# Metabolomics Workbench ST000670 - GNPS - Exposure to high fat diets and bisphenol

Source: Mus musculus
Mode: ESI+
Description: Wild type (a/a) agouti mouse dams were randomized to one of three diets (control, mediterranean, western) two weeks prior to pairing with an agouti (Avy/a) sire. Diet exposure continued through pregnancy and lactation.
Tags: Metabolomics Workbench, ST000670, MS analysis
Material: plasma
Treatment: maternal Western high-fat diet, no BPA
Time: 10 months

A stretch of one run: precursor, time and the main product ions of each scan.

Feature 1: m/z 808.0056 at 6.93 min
mz,intensity
184.0732,94
185.0768,7
625.5138,13
651.5344,92
749.5100,17
786.6014,73
787.6052,100
788.6078,37
789.6091,23
792.5549,79

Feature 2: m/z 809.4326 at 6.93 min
mz,intensity
184.0733,100
625.5157,5
626.5218,6
749.5103,6
750.5128,8
786.6012,30
787.6042,20
788.6063,8

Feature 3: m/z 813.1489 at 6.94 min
mz,intensity
184.0740,100
185.0766,22
186.0779,10
810.6010,12

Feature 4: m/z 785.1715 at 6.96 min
mz,intensity
184.0729,100
185.0763,9
299.0616,32
344.9756,6
359.0268,6
415.0373,9
503.1062,13
519.1332,10
536.1645,35

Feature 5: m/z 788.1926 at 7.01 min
mz,intensity
124.9998,4
184.0733,100
185.0761,28
186.0775,7
786.0765,4

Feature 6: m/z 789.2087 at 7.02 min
mz,intensity
184.0734,100
185.0760,29
186.0774,15

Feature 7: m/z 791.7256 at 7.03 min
mz,intensity
184.0729,39
185.0761,15
186.0773,12
788.6058,40
789.6064,100

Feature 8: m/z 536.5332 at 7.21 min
mz,intensity
252.2650,3
253.2781,5
254.2785,5
264.2682,30
265.2705,39
266.2732,20
282.2754,5
283.2830,9
284.2838,5
518.5204,15
536.5305,100

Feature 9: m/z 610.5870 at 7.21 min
mz,intensity
59.0621,18
252.2639,6
264.2669,28
265.2730,48
266.2748,25
283.2821,7
284.2860,8
518.5239,12
536.5343,100
575.4910,6
610.5873,42

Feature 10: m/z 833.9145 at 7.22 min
mz,intensity
184.0731,16
307.2995,4
385.2733,74
392.2910,32
635.5406,17
746.6060,4
776.5572,100
812.6146,9
813.6206,8

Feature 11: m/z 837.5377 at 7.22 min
mz,intensity
184.0733,100
185.0759,23
834.9354,12

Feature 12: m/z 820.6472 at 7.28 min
mz,intensity
184.0737,100
762.6022,100
796.6222,88

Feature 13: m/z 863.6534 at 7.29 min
mz,intensity
184.0732,100
185.0762,10
762.6018,30
820.6286,5

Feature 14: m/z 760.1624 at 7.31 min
mz,intensity
184.0734,100
579.5342,92

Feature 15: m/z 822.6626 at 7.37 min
mz,intensity
184.0731,82
764.6057,8
800.6149,100
810.5968,7
811.6014,5

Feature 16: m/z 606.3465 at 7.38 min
mz,intensity
159.0809,5
213.1642,6
214.1673,4
215.1438,13
216.1470,10
223.0528,35
224.0560,17
241.0630,9
242.0670,4
243.1754,5
244.1784,6
271.2070,26
272.2105,34
279.1161,100
280.1196,79
297.1262,14
298.1292,12
335.1788,57
336.1824,75
343.0879,10
344.0904,9
361.0977,6
362.1009,5
438.1315,6
493.1911,5
494.1948,17
550.2582,28
604.3828,9

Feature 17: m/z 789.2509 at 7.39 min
mz,intensity
125.0001,8
184.0734,100
184.9607,5
185.0757,23
787.0936,11

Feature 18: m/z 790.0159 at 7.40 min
mz,intensity
125.0002,7
184.0733,100
185.0760,29
787.0944,7

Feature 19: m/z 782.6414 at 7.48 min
mz,intensity
184.0735,56
264.2691,22
584.5787,11
602.5881,42
605.5506,43
620.5991,6
641.5806,13
746.5828,36
764.6418,100
782.6459,41

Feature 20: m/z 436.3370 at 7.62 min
mz,intensity
149.0235,97
167.0336,19
279.1595,15
391.2852,100
419.3170,8

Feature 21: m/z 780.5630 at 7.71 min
mz,intensity
184.0729,10
389.3047,100
392.2922,38
512.3131,6
590.5851,7
639.5697,88
721.4769,5
752.6387,17
770.6060,8
770.6465,8

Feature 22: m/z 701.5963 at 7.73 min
mz,intensity
337.2720,10
339.2898,15
553.3377,11
601.5187,58
609.4039,8
619.5309,13
636.5508,25
665.4593,10
665.5103,64
665.5998,11
685.4393,100
701.5906,5

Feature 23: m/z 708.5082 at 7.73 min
mz,intensity
383.1341,3
495.2685,13
551.3270,18
553.3300,3
601.5187,11
607.3912,25
609.3971,3
636.5554,8
663.4537,56
664.4496,3
665.4550,5
665.5052,15
665.5943,4
667.2368,5
685.4307,30
701.4048,8
701.5610,3
701.6498,4
708.5122,100

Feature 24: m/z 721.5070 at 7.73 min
mz,intensity
59.0618,9
439.2022,3
495.2663,8
551.3278,9
567.5653,2
580.5341,3
601.5248,3
607.3909,11
619.5323,1
663.4521,23
665.4579,1
665.5117,2
665.5931,2
667.2377,1
685.4332,6
708.5122,28
721.5074,100

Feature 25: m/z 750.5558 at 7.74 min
mz,intensity
88.1125,9
184.0733,6
551.3306,4
580.5388,9
607.3929,7
663.4540,12
708.5116,18
721.5096,100
750.5583,89

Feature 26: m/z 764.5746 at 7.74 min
mz,intensity
184.0731,35
185.0759,6
186.0791,4
579.5370,13
663.4480,11
708.5164,9
721.5062,43
750.5601,100
750.6266,34

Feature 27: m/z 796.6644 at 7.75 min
mz,intensity
184.0728,36
250.2525,8
264.2686,7
579.5340,7
598.5901,8
616.6044,27
721.5090,10
737.5571,5
750.5627,25
764.6060,100
778.6558,50

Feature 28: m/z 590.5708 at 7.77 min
mz,intensity
133.0825,4
149.0225,10
195.1214,54
264.2678,62
279.1573,6
282.2804,5
292.2955,22
369.3499,14
383.3306,53
391.2834,41
391.3164,6
436.3493,12
544.5569,7
562.5589,97
580.5276,7
580.5626,14
590.5737,100

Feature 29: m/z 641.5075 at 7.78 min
mz,intensity
59.0629,2
133.0874,2
149.0238,2
177.1115,3
195.1225,11
264.2671,4
292.3042,4
383.3239,3
391.2815,8
507.4100,4
544.5405,6
562.5565,20
580.5393,7
590.5789,39
641.5092,100

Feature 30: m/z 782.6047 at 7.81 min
mz,intensity
184.0737,12
607.5674,2
641.5878,48
748.6249,25
782.6000,100

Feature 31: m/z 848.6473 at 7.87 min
mz,intensity
184.0735,17
790.6326,14
822.6365,14
848.6542,100

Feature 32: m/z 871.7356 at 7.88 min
mz,intensity
184.0732,22
790.6339,17
812.5703,5
813.6843,60
848.6529,100
871.7367,9

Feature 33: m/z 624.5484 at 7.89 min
mz,intensity
264.2695,10
325.2740,31
327.2849,27
337.2780,36
339.2906,78
339.3170,11
589.5187,100
606.6038,14
607.5298,6
624.5548,93

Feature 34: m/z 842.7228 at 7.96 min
mz,intensity
184.0732,27
264.2686,43
282.2798,5
604.6041,5
612.6077,18
614.6248,6
630.6206,50
766.6564,7
784.5847,9
792.6721,100
810.6014,73
810.6791,29
842.7148,96

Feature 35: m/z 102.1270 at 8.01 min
mz,intensity
60.0468,73
60.0837,27
102.1283,100

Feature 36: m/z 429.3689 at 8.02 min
mz,intensity
149.0232,100
165.0900,6
167.0346,11
279.1592,7
391.2837,22
429.3725,11

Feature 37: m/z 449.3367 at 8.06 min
mz,intensity
59.0626,100
149.0243,62
167.0306,11
177.0474,5
195.0174,5
219.0557,17
237.0626,5
279.0943,22
279.1560,30
334.0097,9
391.2845,36
436.3506,78
449.3405,61

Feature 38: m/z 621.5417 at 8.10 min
mz,intensity
237.2498,4
265.2545,4
265.2709,5
301.1385,4
339.2902,21
413.2668,100
603.5430,6
603.5857,14
603.6022,6
621.5477,21

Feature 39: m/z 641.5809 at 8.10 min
mz,intensity
262.2486,5
263.2585,9
264.2717,25
265.2521,14
265.2727,11
301.1375,7
339.2915,59
340.2932,38
341.2972,56
342.2990,17
413.2640,100
603.5267,36
603.5649,16
603.5884,44
604.5197,18
606.5444,94
621.5438,36
621.5956,19
624.5670,22
641.5820,83

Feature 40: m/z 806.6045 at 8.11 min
mz,intensity
184.0732,18
185.0762,3
186.0764,2
387.2907,15
413.2675,2
414.2682,4
420.3212,7
606.5434,2
621.4819,4
665.5875,7
666.6008,11
666.6346,3
679.5968,7
745.4667,2
761.5407,3
802.1063,2
804.5482,18
804.6443,10
804.6892,41
804.7467,3
806.5966,100

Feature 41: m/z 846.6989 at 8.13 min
mz,intensity
184.0724,15
666.6404,4
684.6511,10
787.5609,19
788.6151,32
838.6336,16
842.6636,100

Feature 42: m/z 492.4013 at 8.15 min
mz,intensity
102.1281,100
289.2729,20
307.1172,12
327.2409,13
363.1763,40
471.3542,10
471.4722,30
475.2999,56
478.3832,78
478.4065,10
488.5075,75
488.5290,15

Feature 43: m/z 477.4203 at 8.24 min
mz,intensity
149.0228,16
149.0581,54
163.1100,19
167.0403,10
167.0681,5
192.1164,14
205.1201,11
304.9517,4
383.3352,100
391.2821,58
391.3109,9
419.3509,42
436.3406,71
475.2811,27
475.4161,35

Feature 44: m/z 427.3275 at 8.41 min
mz,intensity
149.0231,11
279.1613,8
301.1390,7
391.2825,14
413.2662,100

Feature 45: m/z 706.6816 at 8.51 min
mz,intensity
59.0622,15
264.2673,1
369.3509,1
495.2628,2
551.3329,2
604.5981,1
607.3935,2
630.6158,3
648.6296,1
662.6422,1
663.4542,5
670.6094,20
680.6635,20
706.6825,100

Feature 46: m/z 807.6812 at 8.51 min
mz,intensity
184.0728,7
630.6199,4
670.6140,6
680.6713,8
706.6822,100
807.6783,22

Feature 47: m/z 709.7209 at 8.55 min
mz,intensity
88.1139,8
282.2723,4
300.2875,4
339.2863,6
604.6099,4
630.6164,12
636.6282,28
644.5925,70
645.5439,73
645.5984,76
654.5316,9
654.6370,100
709.7128,22

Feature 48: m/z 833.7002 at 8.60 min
mz,intensity
359.2187,10
727.5620,100
833.6993,11

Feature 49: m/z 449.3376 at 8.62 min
mz,intensity
59.0618,18
149.0229,100
167.0343,9
279.1602,6
391.2829,22
449.3426,8

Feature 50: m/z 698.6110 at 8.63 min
mz,intensity
119.0935,4
143.0137,6
149.0244,4
161.1333,5
279.1566,9
295.2277,22
329.2149,26
369.3513,100
391.2759,6
391.2970,5
413.2921,5
449.3321,10
515.3641,15
515.4052,14
515.4197,22
515.4481,6
532.3853,6
532.4329,13
663.5952,5
698.6177,63

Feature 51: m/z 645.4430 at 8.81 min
mz,intensity
250.2523,3
252.2667,2
264.2681,15
282.2793,2
589.3870,2
600.6110,3
618.6182,45
636.6376,7
645.4426,100
